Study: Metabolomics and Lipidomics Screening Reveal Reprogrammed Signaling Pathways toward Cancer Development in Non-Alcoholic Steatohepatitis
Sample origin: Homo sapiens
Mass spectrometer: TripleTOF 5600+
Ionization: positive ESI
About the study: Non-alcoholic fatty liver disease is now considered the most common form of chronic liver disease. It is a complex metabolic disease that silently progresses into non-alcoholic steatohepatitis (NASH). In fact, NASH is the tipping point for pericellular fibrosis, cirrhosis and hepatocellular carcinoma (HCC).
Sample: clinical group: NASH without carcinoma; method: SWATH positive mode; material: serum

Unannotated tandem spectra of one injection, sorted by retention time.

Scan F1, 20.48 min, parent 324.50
69.0707:20 95.0862:30 121.1007:21 129.0182:74 133.0974:18 135.1168:19 139.0029:53 147.0825:29 151.0971:21 157.0127:48 185.0806:62 219.2079:42 237.2209:48 269.2462:100 285.2227:22 301.2894:28 304.3010:45 309.2364:46 315.2584:20 317.1124:23 317.2513:23 319.2991:58

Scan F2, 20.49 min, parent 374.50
89.0583:19 105.0693:33 129.0174:92 129.0562:21 133.0903:26 149.0230:73 185.0820:100 195.1235:44 199.9281:22 259.1534:49 315.2679:19 333.2802:54 336.3250:21 343.2633:23 347.2929:22 349.2843:22 355.0802:24 355.2601:34 357.2753:92 361.2717:23 363.3025:32 369.1662:23

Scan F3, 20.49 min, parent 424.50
111.0086:10 129.0189:62 130.0231:7 139.0040:44 157.0144:50 158.0181:7 185.0816:100 186.0867:89 213.0767:26 217.0355:30 259.1548:45 260.1589:15 269.1403:13 273.0982:26 329.1605:35 330.1654:16 361.2226:25 362.2274:9 403.2344:25 404.2386:9 413.3427:7 415.2437:11

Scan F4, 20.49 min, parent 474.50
105.0693:49 279.2326:27 291.2332:22 369.1716:21 387.3295:31 401.3443:30 405.3379:29 411.3272:49 413.3398:27 415.3538:33 429.3379:100 430.3415:34 431.3546:45 433.3600:36 447.3481:100 448.3525:39 449.3627:40 451.3640:23 463.3417:32 465.3588:94 466.3642:33 467.3727:30

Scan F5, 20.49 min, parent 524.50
105.0707:55 223.1703:17 249.1143:40 281.0543:15 369.1722:27 473.3636:21 475.3812:14 489.2290:100 490.2350:51 491.2397:15 501.3952:49 502.4017:20 503.3164:79 504.3211:34 505.3320:40 507.3655:45 508.3770:27 509.3848:20 510.3947:18 513.3582:19 517.3865:17 521.3256:21

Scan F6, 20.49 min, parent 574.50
279.2314:25 517.3837:38 533.3786:25 535.3978:27 539.4147:32 550.6237:34 551.3720:37 553.4064:45 555.3617:41 556.4368:76 557.3658:100 557.4459:27 558.3708:50 559.3956:56 559.4633:36 560.3950:30 561.3060:27 561.3850:32 561.4827:33 563.3303:31 569.3074:26 571.3356:54

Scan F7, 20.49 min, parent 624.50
184.0722:25 355.0685:71 356.0698:25 600.4595:52 601.4738:29 603.4401:37 604.4161:30 605.3591:26 605.4263:42 607.4528:28 609.4548:35 610.1851:100 611.1844:65 612.1811:57 613.1939:23 613.4050:24 615.4331:53 617.4363:47 619.4811:95 620.4807:29 621.3984:92 622.3973:36

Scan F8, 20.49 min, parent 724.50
184.0746:100 403.2291:12 425.2131:22 441.1897:27 628.4955:15 652.4227:20 701.4041:32 702.5303:34 703.5712:22 706.5325:18 708.4949:12 709.4497:28 710.4534:24 711.4807:92 712.4929:34 713.4930:83 714.5040:45 715.4971:23 716.5319:18 718.4092:12 718.5560:12 722.5239:28

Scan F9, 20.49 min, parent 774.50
184.0726:37 185.0763:5 758.5683:100 759.5734:54 760.5826:35 761.5834:16 762.5812:4 766.5776:3 772.5685:4

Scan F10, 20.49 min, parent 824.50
184.0723:32 403.2336:5 425.2133:52 426.2170:16 441.1884:100 442.1921:29 443.1898:16 804.5402:9 806.5667:28 807.5599:15 808.5826:34 809.5789:23 810.5983:42 811.6041:28 812.5447:5 812.6243:10 813.5890:6 815.5499:5 816.6031:5 820.5178:21 821.5311:14 822.5389:22

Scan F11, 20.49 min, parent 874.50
425.2182:44 441.1867:35 487.3304:67 796.5261:47 853.5109:61 854.4814:49 855.3792:48 855.5258:40 856.5495:35 856.6707:32 857.5399:100 859.5059:44 860.4841:63 861.5521:37 863.5735:67 864.5406:38 865.5135:56 866.5096:39 868.5355:46 870.4676:39 870.5298:32 872.5686:37

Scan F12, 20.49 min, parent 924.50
425.2156:9 441.1876:14 487.3427:10 489.2316:17 490.2365:8 503.3118:16 505.3342:7 506.2526:10 507.2628:7 511.2162:8 525.2889:9 526.2905:6 527.1845:100 528.1837:32 529.1925:16 545.3206:6 796.5203:10 909.5741:6 913.4623:7 922.0052:8 922.4575:6 922.6585:6

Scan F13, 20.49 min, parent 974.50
485.3242:19 487.3443:37 488.3520:26 489.2289:100 489.3654:16 490.2317:31 491.2506:23 503.3188:33 505.3433:34 506.2605:57 507.2571:21 507.3639:27 509.3312:22 517.2855:16 523.3438:17 525.2936:41 527.1831:21 530.3250:19 965.5979:18 966.6414:24 967.5433:22 971.6447:22

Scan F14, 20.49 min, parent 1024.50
507.3535:11 525.3105:17 527.1840:100 528.1918:28 529.1801:12 529.3306:20 535.2643:11 541.2708:22 545.3159:21 549.3456:10 551.2128:10 796.5464:11 1001.6429:10 1001.7265:13 1002.6036:12 1003.6359:16 1007.5855:11 1007.6635:14 1008.5725:10 1015.3945:16 1016.4141:18 1021.5418:13

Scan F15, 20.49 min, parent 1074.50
551.2578:34 587.3049:26 605.3824:35 635.2149:27 796.5462:55 1050.7177:58 1053.6422:47 1054.6223:59 1055.6582:100 1056.4841:30 1056.6755:35 1056.8285:31 1059.5986:35 1060.7139:51 1061.0426:30 1062.6389:63 1062.7720:27 1063.6201:31 1064.7186:51 1064.8087:27 1067.6111:30 1068.6299:31

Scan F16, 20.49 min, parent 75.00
51.0236:3 52.0282:4 53.0010:19 53.0370:6 58.0281:4 59.0484:100 60.0517:9 61.0312:15 69.0410:12 70.0625:4

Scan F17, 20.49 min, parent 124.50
55.0525:16 56.0446:10 58.0637:47 59.0482:83 59.0708:12 65.0369:31 67.0500:14 70.0652:10 72.0793:50 73.0623:24 77.0374:21 79.0530:10 81.0672:9 91.0526:16 93.0514:10 106.0642:17 107.0714:13 108.0791:17 114.0911:17 118.0834:100 121.0285:20 122.0965:15

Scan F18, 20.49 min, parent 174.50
59.0497:12 73.0643:13 79.0552:12 81.0683:12 102.0904:11 115.0542:15 121.0299:13 133.0631:25 135.0438:19 135.0934:15 149.0248:62 150.0287:16 152.1426:11 156.0829:14 157.0828:11 158.1550:100 162.1130:17 163.0415:12 163.1276:13 170.0974:12 171.0784:13 172.0997:18

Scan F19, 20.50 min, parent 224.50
67.0537:17 81.0698:18 91.0537:23 93.0679:28 95.0856:15 105.0684:21 107.0850:17 121.0267:21 131.0869:16 145.1012:15 149.0241:81 159.0663:25 161.1300:17 163.1498:18 175.1476:16 203.1439:15 205.1604:100 206.1624:22 207.1702:26 217.1080:20 219.2120:18 220.1827:38

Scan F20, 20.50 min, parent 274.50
57.0696:5 67.0537:3 69.0688:3 81.0694:4 95.0844:5 121.0266:4 121.1004:4 135.1156:6 149.0228:100 150.0269:8 163.1479:3 205.0832:5 219.2108:12 237.2197:9 256.2987:7 269.2468:9 270.2631:6

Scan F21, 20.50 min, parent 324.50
57.0710:17 69.0695:17 81.0700:23 95.0863:21 107.0847:16 121.1009:18 129.0188:49 133.1021:19 135.1169:21 139.0040:38 147.0820:24 185.0824:33 219.2095:39 237.2180:42 269.2469:100 270.2505:20 301.2881:20 304.2998:36 309.2354:20 314.3446:16 317.2438:33 319.3006:57

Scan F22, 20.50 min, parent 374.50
129.0187:45 129.0569:18 133.0888:19 149.0246:100 167.0375:18 185.0805:65 195.1263:45 199.1492:18 259.1545:21 315.2746:17 331.2679:30 333.2853:22 336.3309:35 341.0923:18 341.2624:21 355.2748:20 357.2811:47 360.3616:20 363.3021:35 365.2801:22 369.1673:17 371.3127:23

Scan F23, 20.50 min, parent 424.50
111.0080:10 129.0187:65 130.0227:12 139.0039:44 157.0141:48 185.0817:100 186.0852:23 213.0772:24 217.0350:30 259.1547:48 260.1593:13 269.1403:13 273.0992:30 274.1026:7 329.1612:40 330.1646:16 361.2230:27 362.2263:10 403.2338:27 404.2389:10 413.3390:8 415.2396:7

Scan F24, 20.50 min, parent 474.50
105.0693:66 279.2324:29 387.3254:28 389.3380:21 401.3412:30 403.3546:22 405.3372:23 411.3279:48 413.3427:28 415.3569:29 429.3362:100 430.3394:30 431.3495:41 433.3653:34 447.3482:90 448.3530:35 449.3610:32 451.3549:21 463.3421:33 465.3580:79 466.3617:29 467.3704:28

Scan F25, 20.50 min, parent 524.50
105.0704:57 119.0489:15 223.1711:17 249.1131:45 281.0526:17 369.1722:32 473.3625:22 489.2281:100 490.2329:47 491.3740:15 501.3944:51 502.3980:24 503.3152:82 504.3189:36 505.3305:45 507.3608:44 508.3763:21 509.3847:25 510.3957:16 513.3591:15 519.3937:16 521.3219:22

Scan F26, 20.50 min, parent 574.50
279.2296:16 517.3842:31 519.4024:17 535.3932:25 539.4141:19 550.6273:20 551.3814:29 553.4013:23 555.3646:20 556.4407:51 557.3630:100 558.3674:42 559.3486:15 559.3953:19 559.4670:17 561.3060:17 561.4018:19 561.4805:14 563.3217:19 565.3432:17 567.3272:21 571.3375:26

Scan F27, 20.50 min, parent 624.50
355.0692:55 591.4581:20 600.4644:27 601.4740:33 603.4261:21 605.4296:40 607.4387:27 609.4496:49 610.1804:73 611.1859:54 611.3190:29 612.1749:33 613.1766:22 615.4424:43 616.1801:19 617.3749:33 617.4543:29 619.3950:26 619.4801:62 620.4849:35 621.4028:100 622.3997:35

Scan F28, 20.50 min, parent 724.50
184.0731:99 441.1927:10 652.4169:21 654.4131:13 699.5566:11 701.3899:19 702.5257:22 703.5720:25 706.5264:18 708.3650:11 709.4442:16 710.4520:11 711.4841:100 712.4814:41 713.4980:70 714.5112:23 715.4207:10 715.5071:29 716.5459:17 717.4952:13 721.4711:29 722.5280:20

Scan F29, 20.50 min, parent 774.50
184.0727:38 185.0757:5 737.4559:5 758.5673:100 759.5732:52 760.5792:34 761.5858:14 762.5882:4 766.5688:5 768.5776:3 770.5464:3

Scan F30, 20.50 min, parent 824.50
184.0712:25 403.2278:7 425.2135:36 426.2155:8 441.1872:100 442.1912:22 443.1833:15 763.4711:4 804.5470:11 806.5676:25 807.5674:16 808.5813:33 809.5889:18 810.5971:35 811.6096:26 812.6105:10 813.5381:6 815.5464:4 818.5847:5 820.5186:17 821.5195:13 822.5347:25
